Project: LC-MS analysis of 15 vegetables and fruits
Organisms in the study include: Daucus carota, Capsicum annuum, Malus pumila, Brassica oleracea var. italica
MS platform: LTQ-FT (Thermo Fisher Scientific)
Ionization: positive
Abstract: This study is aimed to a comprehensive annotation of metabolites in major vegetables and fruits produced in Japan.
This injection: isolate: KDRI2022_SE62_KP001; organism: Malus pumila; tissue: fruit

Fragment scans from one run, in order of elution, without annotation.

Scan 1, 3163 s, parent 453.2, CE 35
m/z 303.1/100% | 291.2/6% | 391.4/5%.

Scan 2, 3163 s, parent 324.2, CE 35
m/z 268.2/100%.

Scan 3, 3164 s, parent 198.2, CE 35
m/z 96.9/100% | 82.9/79% | 95.0/54% | 68.8/46% | 107.0/44% | 121.0/43% | 180.1/36% | 80.9/33% | 92.9/33% | 110.9/32% | 114.1/29% | 128.0/27% | 71.9/22% | 124.9/22% | 85.9/20% | 100.0/19% | 66.9/16% | 78.9/14%.

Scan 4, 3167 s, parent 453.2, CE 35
m/z 303.1/100%.

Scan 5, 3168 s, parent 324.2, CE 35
m/z 268.1/100%.

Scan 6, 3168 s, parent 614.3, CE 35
m/z 595.9/100% | 590.2/52% | 596.6/50% | 526.3/44% | 575.3/37% | 594.0/35% | 307.5/35% | 349.4/34% | 418.2/32% | 442.3/31% | 441.3/31% | 578.4/29% | 551.2/27% | 372.1/25% | 448.0/25% | 460.9/25% | 536.7/24% | 209.3/24%.

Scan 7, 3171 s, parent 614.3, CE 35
m/z 335.6/100% | 326.3/66% | 597.1/53% | 456.3/48% | 421.0/45% | 552.2/42% | 569.1/41% | 443.4/39% | 597.9/39% | 604.7/38% | 264.4/36% | 561.1/36% | 607.0/32% | 458.4/31% | 538.6/30% | 479.3/30% | 542.0/30% | 596.3/29%.

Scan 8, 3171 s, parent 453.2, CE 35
m/z 303.1/100% | 435.2/8% | 391.3/6%.

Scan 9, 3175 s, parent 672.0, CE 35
m/z 567.2/100% | 519.2/47% | 369.2/40% | 526.0/30% | 475.2/30% | 580.8/30% | 653.5/28% | 646.8/20% | 329.1/18% | 322.8/15% | 558.3/14% | 531.5/13% | 510.5/13% | 657.5/12% | 613.7/11% | 583.4/11% | 461.2/10% | 612.3/10%.

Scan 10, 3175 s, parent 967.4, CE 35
m/z 960.2/100% | 935.5/38% | 665.2/37% | 794.5/36% | 869.3/29% | 786.5/28% | 841.1/26% | 946.3/18% | 866.5/14%.

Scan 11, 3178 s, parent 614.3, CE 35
m/z 596.5/100% | 518.5/73% | 589.7/72% | 608.2/61% | 568.3/56% | 597.2/38% | 571.4/36% | 418.4/36% | 521.1/35% | 560.6/35% | 533.1/34% | 345.1/33% | 411.1/33% | 525.2/33% | 481.3/32% | 517.9/25% | 480.1/24% | 242.9/23%.

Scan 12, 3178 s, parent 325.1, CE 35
m/z 268.1/100% | 269.2/23% | 288.8/9%.

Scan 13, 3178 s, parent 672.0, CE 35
m/z 474.2/100% | 519.2/91% | 653.2/81% | 567.3/72% | 581.7/69% | 623.4/51% | 475.4/49% | 489.0/45% | 518.0/41% | 635.8/41% | 557.8/40% | 525.2/37% | 325.2/35% | 654.6/30% | 323.1/29% | 303.3/26% | 640.8/25% | 509.8/25%.

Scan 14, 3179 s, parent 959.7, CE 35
m/z 813.9/100% | 811.7/51% | 911.4/45% | 824.4/41% | 779.2/38% | 785.0/36% | 941.1/8% | 868.5/6%.

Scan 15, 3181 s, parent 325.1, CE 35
m/z 268.1/100% | 269.2/19% | 289.0/7%.

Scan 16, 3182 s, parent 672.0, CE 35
m/z 519.3/100% | 652.5/85% | 540.2/62% | 648.9/60% | 653.4/57% | 643.0/55% | 369.0/55% | 520.3/48% | 483.2/45% | 654.3/45% | 623.4/43% | 629.0/43% | 375.0/42% | 551.4/42% | 467.2/41% | 480.3/41% | 566.1/40% | 235.0/38%.

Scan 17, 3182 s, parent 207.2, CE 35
m/z 150.9/100% | 132.9/52% | 145.0/34% | 89.0/22% | 189.1/9%.

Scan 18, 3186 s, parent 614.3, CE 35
m/z 568.0/100% | 546.1/96% | 596.2/89% | 483.1/62% | 597.1/56% | 595.6/54% | 386.1/53% | 222.9/51% | 610.3/50% | 585.9/50% | 241.2/49% | 432.8/47% | 568.6/42% | 561.3/42% | 503.5/38% | 475.3/35% | 555.3/35% | 371.4/33%.

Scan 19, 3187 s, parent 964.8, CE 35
m/z 913.4/100% | 655.3/99% | 893.2/89% | 955.9/76% | 640.5/34% | 594.3/31% | 897.8/29% | 865.5/27% | 801.7/22% | 730.3/17% | 947.3/12% | 837.4/11% | 644.9/9%.

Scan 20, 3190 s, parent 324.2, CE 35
m/z 268.1/100%.

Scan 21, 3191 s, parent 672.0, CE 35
m/z 653.4/100% | 625.9/88% | 567.5/76% | 654.3/55% | 491.1/48% | 329.1/36% | 582.6/32% | 439.4/26% | 644.9/26% | 623.2/26% | 526.0/24% | 581.6/23% | 643.0/17% | 641.6/16% | 644.1/16% | 538.2/16% | 597.3/15% | 463.4/14%.

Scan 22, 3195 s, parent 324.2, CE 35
m/z 268.1/100%.

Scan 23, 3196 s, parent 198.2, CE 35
m/z 180.1/100% | 82.9/99% | 96.9/88% | 94.9/53% | 80.8/52% | 107.0/51% | 92.9/47% | 68.9/47% | 121.0/40% | 114.0/35% | 99.9/32% | 111.0/29% | 128.0/27% | 71.9/23% | 125.1/22% | 78.9/22% | 156.0/18% | 163.1/17%.

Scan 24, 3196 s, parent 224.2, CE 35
m/z 207.0/100% | 182.9/71% | 206.0/8% | 208.0/6% | 165.0/5% | 200.8/4%.

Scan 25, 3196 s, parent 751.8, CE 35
m/z 675.2/100% | 715.5/95% | 733.6/67% | 742.3/49% | 734.5/40% | 700.1/37% | 697.8/36% | 658.2/32% | 669.0/30% | 449.1/29% | 590.5/28% | 728.5/23% | 237.2/19% | 719.8/17% | 689.4/17% | 571.2/14% | 704.7/13% | 361.0/12%.

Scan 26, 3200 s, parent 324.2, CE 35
m/z 268.2/100%.

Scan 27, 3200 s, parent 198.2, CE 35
m/z 83.0/100% | 180.0/97% | 96.9/77% | 106.9/55% | 94.9/52% | 121.0/45% | 68.9/44% | 80.8/42% | 100.0/37% | 92.9/33% | 110.9/32% | 128.0/32% | 114.1/27% | 86.0/27% | 125.1/20% | 163.1/18% | 108.9/16% | 66.9/16%.

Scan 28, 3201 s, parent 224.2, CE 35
m/z 207.1/100% | 182.8/82% | 206.1/13% | 208.0/6% | 165.0/6% | 200.9/5%.

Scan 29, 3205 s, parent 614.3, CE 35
m/z 586.6/100% | 523.1/98% | 479.3/96% | 568.6/89% | 595.9/88% | 404.3/83% | 534.3/76% | 308.5/64% | 578.6/64% | 482.2/61% | 596.8/61% | 547.5/54% | 467.3/52% | 405.2/51% | 569.4/50% | 394.1/48% | 464.6/48% | 554.6/48%.

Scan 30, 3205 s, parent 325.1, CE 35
m/z 268.1/100% | 269.2/21% | 288.9/7%.
